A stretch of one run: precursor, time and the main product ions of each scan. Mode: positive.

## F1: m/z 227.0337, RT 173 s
# S, > 20 %
144.0469 162.0562
# M, 5–20 %
116.0517 134.0626 148.0425 163.0627 174.0269 184.0116 192.0382 202.0181 208.0274 210.0433 218.0103 220.0286
# W, ≤ 5 %
183.0242 199.9986

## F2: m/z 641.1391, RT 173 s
# S, > 20 %
208.0614 230.0425 453.0601
# M, 5–20 %
162.0561 190.0505 209.0659 454.0627 471.0709
# W, ≤ 5 %
472.0666

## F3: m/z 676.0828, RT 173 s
# S, > 20 %
162.0564 208.0591 423.0251 469.0323
# M, 5–20 %
147.1184 190.0522 261.0786 317.1376 359.1274 381.0559 392.0227 396.0168 397.0436 398.0562 399.0649 425.0407 451.0214 470.0323

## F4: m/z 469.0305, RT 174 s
# S, > 20 %
162.0567 170.0615 188.0733 262.0136 397.0456
# M, 5–20 %
116.0750 145.0778 190.0520 208.0627 215.1374 251.9933 252.9948 264.0146 371.0707 379.0389 381.0552 395.0259 398.0497

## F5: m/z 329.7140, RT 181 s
# S, > 20 %
105.0610 120.0842 132.0470 156.1187 159.0778 175.1192 244.1079
# M, 5–20 %
104.0489 133.0536 137.0476 143.1200 158.0936 183.0878 198.1135 201.1250 216.1147 240.1351 245.1081

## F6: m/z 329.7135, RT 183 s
# S, > 20 %
86.1028 120.0862 132.0473 133.0517 244.1087
# M, 5–20 %
84.0882 105.0608 130.0678 136.0782 146.0619 175.1196 212.1448 215.1420 216.1134 229.1590 245.1129 271.1794 313.0968

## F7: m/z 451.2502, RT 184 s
# S, > 20 %
157.1351 185.1282 240.0949 311.1363 329.1409
# M, 5–20 %
86.1019 129.1039 130.0883 147.1146 175.0956 215.1390 240.1322 258.1050 258.1425 276.1567 283.1383 313.1903 389.2380

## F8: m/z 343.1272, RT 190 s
# S, > 20 %
146.0631 164.0753 165.0794 184.0377 213.0706 223.1244 343.1294
# M, 5–20 %
84.0859 86.1031 93.0744 123.0679 126.0597 130.0871 135.0676 136.0739 181.0986 241.1304 309.1473

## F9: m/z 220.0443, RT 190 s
# S, > 20 %
128.0527 146.0638 162.0608
# M, 5–20 %
116.0535 117.0816 129.0582 144.0827 147.0663 148.0780
# W, ≤ 5 %
102.0951 130.0734 133.1011 136.0799 144.0383 184.0143 201.1351 202.0164 204.0877

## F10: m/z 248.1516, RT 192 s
# S, > 20 %
112.1156 131.0516 155.1200 225.0907 238.0377
# M, 5–20 %
84.0875 103.0588 107.0532 120.0608 135.0483 147.0426 182.0721 184.0088 197.0594 207.0803 210.0688 220.0305 226.0921

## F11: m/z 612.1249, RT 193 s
# S, > 20 %
248.0227 266.0330 284.0431 421.0683 439.0803
# M, 5–20 %
146.0626 230.0125 267.0363 422.0743 440.0836

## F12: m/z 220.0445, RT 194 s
# S, > 20 %
128.0533 146.0621
# M, 5–20 %
118.0680 120.0837 129.0521 132.0461 147.0643 176.0712 184.0085 192.0119 202.0212 204.0332 204.1340
# W, ≤ 5 %
130.0679 186.0269 189.0748 192.0306 203.0185

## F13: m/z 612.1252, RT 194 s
# S, > 20 %
266.0334 421.0682 422.0724 439.0784
# M, 5–20 %
143.1199 146.0615 147.1132 185.0876 192.0673 213.1259 214.0485 226.1206 230.0139 248.0224 267.0324 284.0452 365.1634 440.0818

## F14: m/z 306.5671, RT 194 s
# S, > 20 %
146.0621 238.0387 266.0319
# M, 5–20 %
120.0868 128.0536 132.0461 147.0672 174.0512 220.0294 222.0417 230.0125 239.0402 240.0535 248.0209 256.0469 267.0323 284.0457
# W, ≤ 5 %
236.0502

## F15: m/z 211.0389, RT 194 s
# S, > 20 %
128.0532 146.0634 184.0077
# M, 5–20 %
84.9623 101.0439 118.0689 129.0588 132.0430 147.0688 167.0738 174.0239 176.0370 176.9805 183.9846 188.9727 192.0447 202.0168
# W, ≤ 5 %
151.0384

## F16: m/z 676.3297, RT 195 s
# S, > 20 %
147.1149 218.1479 273.1282 275.1694 402.1665 459.1919 676.3328
# M, 5–20 %
129.1057 188.0708 200.1406 213.1238 217.1394 245.1321 386.2024 404.2136 441.1841 460.1866 517.2917

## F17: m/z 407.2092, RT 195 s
# S, > 20 %
120.0829 129.1028 130.0902 136.0800 147.1149 152.0822 180.0777 201.1240 202.0831 214.0477 246.1183 247.1086 265.1230 274.1178 275.1010 294.1838 295.1835 403.1581

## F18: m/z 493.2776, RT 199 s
# S, > 20 %
155.1203 229.2012 251.0731 265.0844 493.2766
# M, 5–20 %
98.1002 100.0787 136.0737 169.1326 185.1658 187.1460 212.1803 253.0806 266.0854 279.1348 393.2075 450.2313 466.2672

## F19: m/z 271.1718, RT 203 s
# S, > 20 %
107.0533 112.1160 150.0700 155.1208 163.0780 191.0703 206.1194
# M, 5–20 %
120.0607 123.0466 133.0661 135.0462 140.0781 144.0767 149.0591 164.0786 165.0919 197.1264 225.1007

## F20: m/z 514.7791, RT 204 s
# S, > 20 %
143.1187 171.1142 206.1146 217.1376 255.1440 262.1218 277.1918 278.1382 284.1954 294.2191 295.2152 348.2219 355.1959 485.2838 496.2814 497.2831
# M, 5–20 %
157.1397 278.1960

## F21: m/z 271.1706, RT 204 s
# S, > 20 %
84.0863 107.0536 112.1151 150.0710 155.1217 163.0747 165.0900 191.0715 206.1194
# M, 5–20 %
108.0572 109.1062 121.0705 135.0462 137.0609 151.0774 192.0689 212.1719 220.0260

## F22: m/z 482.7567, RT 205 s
# S, > 20 %
116.0728 187.1455 215.1417 425.2131
# M, 5–20 %
101.0741 130.0686 136.0794 158.0969 175.1203 188.1485 213.0886 214.1188 225.0745 230.1394 251.1258 257.1434 300.1164 481.2557

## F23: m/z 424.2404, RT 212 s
# S, > 20 %
100.0807 110.0764 118.0903 159.0931
# M, 5–20 %
120.0845 123.0594 129.1066 130.0677 167.0900 169.1426 170.0597 190.0542 199.0975 213.1194 213.1651 231.1681 285.1376 323.0995

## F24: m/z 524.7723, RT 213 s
# S, > 20 %
129.1058 157.0986 175.1198 435.2678 436.2770
# M, 5–20 %
102.0615 147.1138 158.0981 214.1508 226.0818 244.0917 257.0882 329.1485 341.1103 359.1223 395.1557 498.1753 522.2678

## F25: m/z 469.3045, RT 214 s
# S, > 20 %
86.1016 147.0462 169.1394 206.1181 229.1546 236.1274 455.2568
# M, 5–20 %
130.0924 170.0889 177.0490 183.1527 187.1463 197.1298 248.1553 250.1448 324.2259 453.3446 466.2710

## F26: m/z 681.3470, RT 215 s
# S, > 20 %
253.1540 429.1989 681.3522
# M, 5–20 %
115.0464 146.0654 225.1229 236.1268 244.1319 288.0999 295.0418 301.1531 384.1783 412.1710 490.1852 541.2887 593.2615 678.3168 679.2678

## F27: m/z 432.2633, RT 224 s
# S, > 20 %
86.1012 136.0791 147.1136 215.1023 216.1223 217.1260 249.1579 260.1945 279.0966 378.1592 430.2445
# M, 5–20 %
84.0865 116.0777 129.1042 130.0857 169.1387 187.1099 242.1370

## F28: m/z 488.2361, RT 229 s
# S, > 20 %
138.0576 166.0509
# M, 5–20 %
108.0486 120.0849 122.0653 124.0437 126.0601 139.0601 148.0417 167.0554 170.1193 183.1482 211.1452 217.1353 251.1384 295.1610 488.2349
# W, ≤ 5 %
377.1836

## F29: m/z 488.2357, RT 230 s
# S, > 20 %
138.0578 166.0513
# M, 5–20 %
86.1021 108.0480 110.0751 120.0847 122.0622 126.0584 139.0590 148.0397 167.0549 170.1193 217.1329 245.1334 280.1333 295.1620 296.1664 488.2294

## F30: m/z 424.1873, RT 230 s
# S, > 20 %
180.1030
# M, 5–20 %
120.0804 124.0783 181.1043 254.0637
# W, ≤ 5 %
272.0822

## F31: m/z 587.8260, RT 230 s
# S, > 20 %
180.1033 187.1464 215.1399
# M, 5–20 %
147.1170 216.1446 229.0852 260.1945 263.1393 272.1789 469.2427 584.3192 585.3101 586.3154
# W, ≤ 5 %
141.1027 202.0817 282.1490 322.1819 457.2025

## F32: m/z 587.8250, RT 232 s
# S, > 20 %
187.1453 215.1376 263.1389
# M, 5–20 %
97.0338 116.0759 147.1166 180.1034 188.1471 201.1224 213.0885 217.1182 229.1568 314.2119 324.2130 325.1610 341.2060 344.1187 473.1825

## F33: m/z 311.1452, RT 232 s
# S, > 20 %
247.0762 248.0807
# M, 5–20 %
107.0552 115.0579 121.0348 128.0618 145.0860 190.0785 191.0818 200.1155 209.1101 210.0675 214.0403 218.0695 219.0829 222.0636 223.0679 231.0756

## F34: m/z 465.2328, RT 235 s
# S, > 20 %
465.2344
# M, 5–20 %
110.0751 130.0689 150.0971 177.0588 244.0950 281.0390 452.1949
# W, ≤ 5 %
157.0989 164.0728 171.1205 188.0726 225.1350 258.1109 293.1490 335.1587 361.1437 449.1797

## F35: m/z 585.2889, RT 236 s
# S, > 20 %
166.0518
# M, 5–20 %
116.0749 120.0832 122.0640 126.0593 138.0579 167.0558 251.1380 295.1642 585.2880
# W, ≤ 5 %
263.1405 541.2598

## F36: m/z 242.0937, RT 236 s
# S, > 20 %
122.0395 137.0627 197.0146 215.0230 229.0858
# M, 5–20 %
107.0513 123.0469 129.0359 138.0662 146.0677 150.0627 179.0028 198.0259 206.0692 207.0314 211.0249 213.0458 216.0269

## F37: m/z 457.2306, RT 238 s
# S, > 20 %
107.0537 126.0950 144.1065 206.1194 309.1796
# M, 5–20 %
96.0504 133.0653 136.0789 143.1161 149.0717 180.1028 197.1265 199.1478 207.1183 255.1038 292.1485 310.1755 457.2312

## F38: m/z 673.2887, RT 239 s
# S, > 20 %
343.1679 344.1729 469.2541 548.2025 673.2869
# M, 5–20 %
147.0798 175.1204 215.1454 243.1340 267.1724 300.1560 345.1726 386.2215 470.2520 511.2840 549.2069 553.3026 637.3137

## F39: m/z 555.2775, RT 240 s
# S, > 20 %
136.0413 265.1552
# M, 5–20 %
120.0852 137.0449 180.1039 221.1240 249.1225 266.1517 511.2560 512.2482 555.2756
# W, ≤ 5 %
126.0592 163.0857 414.1860

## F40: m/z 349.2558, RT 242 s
# S, > 20 %
211.0782 225.0911 253.0864 267.0995 271.0957 277.0827 295.0959
# M, 5–20 %
179.0840 183.0811 197.0981 210.0682 226.0936 239.1083 249.0907 254.0863 268.1042 272.0993 315.0569

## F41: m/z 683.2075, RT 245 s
# S, > 20 %
353.0984 354.1028
# M, 5–20 %
115.0940 146.0701 147.0460 150.0565 180.0953 183.1468 196.1331 267.1007 295.0901 309.1059 315.1290 333.1708 341.1466 353.0533 355.1620 390.1105

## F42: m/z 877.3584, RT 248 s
# S, > 20 %
877.3677
# M, 5–20 %
120.0776 185.1322 204.0816 234.1053 259.1039 263.1391 270.1136 317.1378 320.1378 401.1605 434.1890 475.3389 545.3060 604.2301 639.2821 679.8212
# W, ≤ 5 %
180.1491

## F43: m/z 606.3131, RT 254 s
# S, > 20 %
206.1178 277.1905 440.2511 441.2521 458.2624
# M, 5–20 %
177.0561 207.1217 222.1133 236.1283 263.1353 278.1904 293.1852 299.1406 359.1612 442.2659 459.2664 606.3141
# W, ≤ 5 %
358.1454

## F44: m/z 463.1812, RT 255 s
# S, > 20 %
120.0840 172.1349 463.1836
# M, 5–20 %
86.1023 116.0748 121.0901 173.1350 180.1034
# W, ≤ 5 %
105.0751 110.0723 137.0647 146.0592 159.0964 222.1015 263.1330 271.1625 287.1403 447.1508

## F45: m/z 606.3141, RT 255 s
# S, > 20 %
206.1187 207.1201 234.1121 263.1416 277.1912 440.2521 441.2554 458.2677
# M, 5–20 %
222.1137 236.1262 278.1896 293.1890 295.1664 347.1977 348.1988 355.1227 357.1025 459.2621

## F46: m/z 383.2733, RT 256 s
# S, > 20 %
147.0467 228.0452
# M, 5–20 %
105.0732 119.0522 126.1324 136.0851 148.0539 162.0689 181.1079 222.0927 257.0266 381.1989 381.2630 383.2696
# W, ≤ 5 %
130.0682 175.1199 249.1552 293.0969

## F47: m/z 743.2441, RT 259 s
# S, > 20 %
433.1699 434.1739
# M, 5–20 %
161.0954 176.1271 177.0613 184.0747 186.0883 215.1443 235.1018 235.1410 239.0961 274.1785 299.1696 303.1684 318.1794 395.2096 411.1961 463.1774

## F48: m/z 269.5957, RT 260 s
# S, > 20 %
145.0309 177.0560 237.0068 253.0271 254.0121 255.0165
# M, 5–20 %
117.0368 117.0748 178.0627 199.9828 208.0044 217.9864 218.9973 228.0320 235.9956 239.0262 248.1310 268.0558

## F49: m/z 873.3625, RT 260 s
# S, > 20 %
433.1708 434.1743 463.1804
# M, 5–20 %
177.0572 435.1754 441.2010 464.1798
# W, ≤ 5 %
265.1534

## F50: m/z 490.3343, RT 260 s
# S, > 20 %
85.0343 120.0833 123.0469 144.1057 177.0560 249.1491 275.2009 293.2102 351.1745 410.2526 411.2617 490.3367
# M, 5–20 %
116.0752 121.1066 221.1550 233.1637 250.1471 265.2143

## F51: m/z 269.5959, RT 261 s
# S, > 20 %
145.0287 177.0550
# M, 5–20 %
111.0746 154.9541 165.0719 176.0687 183.1244 216.9989 225.1005 226.0380 235.0153 238.0480 240.0788 250.0335 253.0226 254.0085 255.0166 268.0533

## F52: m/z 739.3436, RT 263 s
# S, > 20 %
463.1812 464.1806
# M, 5–20 %
86.1031 156.0786 177.0577 180.1002 207.0672 229.1499 303.1776 397.2021 412.1063 428.2239 441.2029 464.2190 465.1912 644.0148 676.2852 737.3282

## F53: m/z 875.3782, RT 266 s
# S, > 20 %
875.3816
# M, 5–20 %
593.3293
# W, ≤ 5 %
115.0907 137.0661 175.1168 177.0528 181.1036 216.1291 229.1563 265.1559 267.1741 303.1647 403.1346 439.1804 441.2035 505.2394 610.1726 615.3242

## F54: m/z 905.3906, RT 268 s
# S, > 20 %
905.3913
# W, ≤ 5 %
153.1318 177.0573 216.1026 229.1480 374.2408 463.1809 511.2911 512.3059 515.2929 534.2627 576.2328 591.3202 593.3271 594.3438 595.3261 618.2281 903.3800

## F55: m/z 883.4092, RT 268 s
# S, > 20 %
323.0891 439.1854 617.2474 618.2496
# M, 5–20 %
267.1679 315.1321 324.0953 374.2397 422.1599 440.1889 493.1977 589.2521 590.2560 593.3267 615.2413 616.2480 619.2537
# W, ≤ 5 %
411.1887

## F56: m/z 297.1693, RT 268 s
# S, > 20 %
110.0620 124.0770 125.0869 126.0954 136.0815 164.0738 211.1226 212.1306 225.1393 270.1325 271.1422 285.1588 286.1603
# M, 5–20 %
120.0833 162.0972 265.1361 283.1437 284.1504

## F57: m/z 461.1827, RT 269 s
# S, > 20 %
116.0754 120.0843 170.1183 198.1135 228.0466 263.1396 369.0648
# M, 5–20 %
102.0610 121.0910 171.1212 187.1488 199.1153 233.1487 343.1624 344.1728 384.1521 387.0674 459.2804

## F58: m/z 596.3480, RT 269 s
# S, > 20 %
343.1632 344.1703 345.1752 469.2514 470.2612
# M, 5–20 %
346.1790 468.2472 471.2657 593.3301 594.3338 596.3493

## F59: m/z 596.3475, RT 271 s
# S, > 20 %
343.1649 344.1710 345.1755 470.2627
# M, 5–20 %
346.1780 468.2484 469.2516 471.2666 593.3323 594.3370 596.3545

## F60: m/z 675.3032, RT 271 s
# S, > 20 %
180.1028 383.1266 384.1274
# M, 5–20 %
177.0539 211.1427 343.1670 385.1289 470.2725 672.3212 673.2888
# W, ≤ 5 %
181.1121 185.1678 191.0741 324.0996 349.1709 361.1582 408.1392 471.2625

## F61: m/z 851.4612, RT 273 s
# S, > 20 %
413.2737 414.2789 851.4620
# M, 5–20 %
120.0828 169.1004 263.1431 282.1802 283.1850 303.1759 316.1597 411.1987 415.2881 429.2473 439.1925 574.2897 607.2729 720.3645 807.9995

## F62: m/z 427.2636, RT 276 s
# S, > 20 %
165.0944 427.2632
# M, 5–20 %
95.0656 120.0841 131.0895 145.0294 147.0486 161.1361 177.0531 178.0618 185.1361 206.1283 213.1647 239.1797 247.1756 264.0782 329.1344 355.2810

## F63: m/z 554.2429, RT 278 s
# S, > 20 %
148.0061 554.2450
# M, 5–20 %
120.0847 154.0899 162.1131 167.0791 177.0539 185.1264 267.1636 484.2610 505.2877 520.2723 523.2871 536.2280 551.4041
# W, ≤ 5 %
126.0380 229.1244 282.0231

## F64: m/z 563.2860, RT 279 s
# S, > 20 %
177.0549 181.1339 225.1597 253.1554 263.1368 273.1634 560.2626
# M, 5–20 %
86.1013 116.0765 120.0865 121.0934 169.1333 180.1039 209.1265 226.1669 235.1420 254.1536 561.2672

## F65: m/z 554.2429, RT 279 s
# S, > 20 %
148.0073 554.2448
# M, 5–20 %
110.0743 116.0751 137.0556 145.0338 147.1195 180.1016 182.1162 271.1665 373.1995 380.1948 428.2138 432.2704 502.2620 523.2966 536.2357 551.3903

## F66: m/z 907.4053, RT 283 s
# S, > 20 %
907.4040
# M, 5–20 %
177.0584 192.0342 210.1046 283.1400 303.1610 304.2000 367.4351 411.1917 489.3134 585.1902 749.9947 905.3872
# W, ≤ 5 %
176.1644 204.1042 244.1616 295.1266 527.3158

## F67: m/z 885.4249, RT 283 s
# S, > 20 %
267.1680 268.1735 619.2631
# M, 5–20 %
177.0543 180.1031 200.1436 250.1430 293.2105 303.1671 304.1911 377.2026 427.2579 428.2764 492.1528 542.2524 621.2725 738.2639 885.4150

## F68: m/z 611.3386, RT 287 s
# S, > 20 %
180.1054
# M, 5–20 %
124.0814 181.1062 204.1022 303.1687 317.1438 429.2323 447.2367 462.2627 466.2478 480.2760 527.2058 545.2025 563.2222
# W, ≤ 5 %
86.1053 449.2509

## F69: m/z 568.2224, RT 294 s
# S, > 20 %
355.2625 411.2184 429.2274 447.2373 487.2996 509.1951 527.1971 528.1937 545.2056
# M, 5–20 %
356.2665 393.2053 448.2488 465.2520 466.2536 469.2875 488.3103 510.1892 543.1968

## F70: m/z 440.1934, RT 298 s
# S, > 20 %
145.0299 177.0557
# M, 5–20 %
115.0938 149.0993 178.0592 325.1059 351.0870 387.2495
# W, ≤ 5 %
116.0760 117.0387 146.0295 308.0670

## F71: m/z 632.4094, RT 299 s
# S, > 20 %
355.2626 356.2626 373.2705 431.2749
# M, 5–20 %
159.1258 177.0580 207.1377 337.2513 374.2774 375.1926 432.2814 447.2314 463.2392 465.2448 483.2679 534.2088 536.2484 630.3312

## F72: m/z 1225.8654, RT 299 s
# S, > 20 %
355.2609 373.2716 374.2753 391.2821
# M, 5–20 %
356.2629 392.2838 409.2944 817.5770 818.5878

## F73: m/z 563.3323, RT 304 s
# S, > 20 %
126.0253 144.1042 277.2118 438.3127 439.3279 563.3312
# M, 5–20 %
85.0335 95.0883 135.1202 147.1227 161.1355 177.0539 295.2245 355.2560 361.2373 429.2307 519.2478 561.3610

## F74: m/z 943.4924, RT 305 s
# S, > 20 %
130.0536 147.0777 260.1599 373.2679 379.2879 431.2736 460.2750 498.2843 533.2182 537.3008
# M, 5–20 %
303.1654 355.2669 373.2421 462.2643 520.2653 536.2289 538.2432 538.2812

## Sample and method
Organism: Mus musculus
Acquired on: maXis 4G
Study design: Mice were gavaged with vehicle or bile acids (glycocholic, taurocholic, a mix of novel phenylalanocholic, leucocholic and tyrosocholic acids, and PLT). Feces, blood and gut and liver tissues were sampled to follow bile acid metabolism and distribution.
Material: feces
Extract: methanol-water (7:3)
Time: time point 3
Treatment: vehicle
Dataset: Bile acids gavage experiment
